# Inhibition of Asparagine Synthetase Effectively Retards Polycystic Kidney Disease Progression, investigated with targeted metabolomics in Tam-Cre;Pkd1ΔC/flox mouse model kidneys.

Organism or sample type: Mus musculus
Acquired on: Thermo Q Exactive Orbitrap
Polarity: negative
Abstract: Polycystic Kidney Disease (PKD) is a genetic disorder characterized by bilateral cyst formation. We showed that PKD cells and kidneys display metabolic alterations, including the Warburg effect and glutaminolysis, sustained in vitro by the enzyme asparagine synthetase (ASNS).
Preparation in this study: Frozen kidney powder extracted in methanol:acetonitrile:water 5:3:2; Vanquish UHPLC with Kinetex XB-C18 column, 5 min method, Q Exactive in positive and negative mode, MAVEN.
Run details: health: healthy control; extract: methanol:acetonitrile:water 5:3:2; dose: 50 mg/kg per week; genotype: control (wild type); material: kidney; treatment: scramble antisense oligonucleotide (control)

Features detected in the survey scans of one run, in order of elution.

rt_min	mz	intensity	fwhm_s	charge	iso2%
2.04	155.108	2.3e5	3	-	-
2.04	431.227	8.8e4	2	-	-
2.04	793.414	8.6e4	1	-	-
2.04	431.247	6.7e4	2	-	-
2.04	391.213	4.4e5	1	1	-
2.04	489.278	4.4e5	2	1	-
2.04	461.249	3.9e5	1	-	-
2.04	842.592	3.8e5	15	1	-
2.04	854.592	3.3e5	9	1	24
2.04	463.265	2.6e5	2	2	-
2.04	311.117	2.3e5	13	-	-
2.04	622.336	2.3e5	2	-	-
2.04	557.337	1.9e5	1	-	-
2.04	395.247	1.9e5	1	-	-
2.04	601.363	8.9e4	1	-	-
2.04	387.202	8.0e4	7	-	-
2.04	445.138	6.4e4	7	-	-
2.04	223.028	6.4e4	2	-	-
2.04	113.061	6.2e4	6	-	-
2.04	902.522	6.0e4	4	-	-
2.05	782.498	6.4e5	12	1	-
2.05	812.535	5.3e5	11	-	-
2.05	786.529	5.0e5	12	-	-
2.05	333.247	5.0e5	1	-	-
2.05	197.061	1.7e5	1	-	-
2.05	277.145	1.7e5	1	-	-
2.05	406.242	1.7e5	1	-	-
2.05	760.513	1.5e5	8	1	-
2.05	839.564	1.5e5	11	-	-
2.05	820.598	1.3e5	8	-	-
2.05	571.312	1.3e5	2	-	-
2.05	297.047	1.2e5	2	-	-
2.05	439.273	1.2e5	1	-	-
2.05	809.517	1.1e5	9	-	-
2.05	269.176	1.0e5	5	-	-
2.05	482.254	9.9e4	5	-	-
2.05	90.731	8.4e4	16	-	-
2.05	447.172	7.1e4	6	-	-
2.05	875.493	6.3e4	2	-	-
2.05	566.346	5.6e5	2	1	-
2.05	352.202	2.9e5	5	-	-
2.05	438.299	2.8e5	2	1	-
2.05	476.273	2.5e5	2	2	-
2.05	255.079	2.1e5	1	-	-
2.05	365.236	1.8e5	2	-	-
2.05	297.244	7.2e4	7	-	-
2.06	387.286	3.6e5	2	-	-
2.06	850.560	1.4e5	20	-	-
2.06	377.246	8.9e4	1	-	-
2.06	215.165	5.1e5	1	-	-
2.06	239.165	4.2e5	2	-	-
2.06	229.181	3.6e5	2	-	-
2.06	215.051	2.7e5	2	-	-
2.06	379.234	2.4e5	1	-	-
2.06	437.267	2.4e5	1	-	-
2.06	375.278	1.4e5	6	-	-
2.06	327.254	7.7e4	1	-	-
2.06	392.317	7.3e4	6	-	-
2.06	297.207	6.5e4	2	-	-
2.06	331.176	6.2e4	2	-	-
2.06	792.531	6.2e4	6	-	-
2.06	126.965	6.4e5	22	-	-
2.06	409.263	2.0e5	1	-	-
2.06	90.059	1.6e5	11	-	-
2.06	832.513	1.0e5	12	-	-
2.06	349.242	9.6e4	1	-	-
2.06	372.139	8.2e4	5	-	-
2.06	391.253	7.0e4	1	-	-
2.06	357.276	6.4e4	1	-	-
2.07	430.263	3.3e5	1	-	-
2.07	434.295	1.8e5	1	-	-
2.07	462.257	1.6e5	2	2	-
2.07	430.317	1.1e5	2	-	-
2.07	871.625	6.2e4	7	-	-
2.07	227.202	1.6e5	4	-	-
2.07	358.122	9.3e4	4	-	-
2.07	229.145	8.7e4	5	-	-
2.07	90.171	7.1e4	11	-	-
2.07	315.218	6.8e4	3	-	-
2.07	556.326	6.8e4	2	-	-
2.08	612.261	6.9e5	3	1	-
2.08	473.403	3.6e5	2	1	-
2.08	299.186	3.3e5	2	-	-
2.08	557.320	1.9e5	2	-	-
2.08	638.440	1.6e5	1	-	-
2.08	335.296	1.3e5	7	-	-
2.08	193.087	1.3e5	2	-	-
2.08	449.312	1.3e5	3	-	-
2.08	138.588	1.3e5	2	-	-
2.08	285.077	1.2e5	1	-	-
2.08	97.328	1.1e5	5	-	-
2.08	281.176	9.6e4	2	-	-
2.08	185.155	9.5e4	2	-	-
2.08	101.061	6.6e4	5	-	-
2.08	461.182	5.9e4	3	-	-
2.08	419.257	5.7e5	1	-	-
2.08	530.302	5.6e5	2	1	29
2.08	293.176	5.4e5	1	1	-
2.08	271.192	3.0e5	1	-	-
2.08	389.292	2.7e5	4	-	-
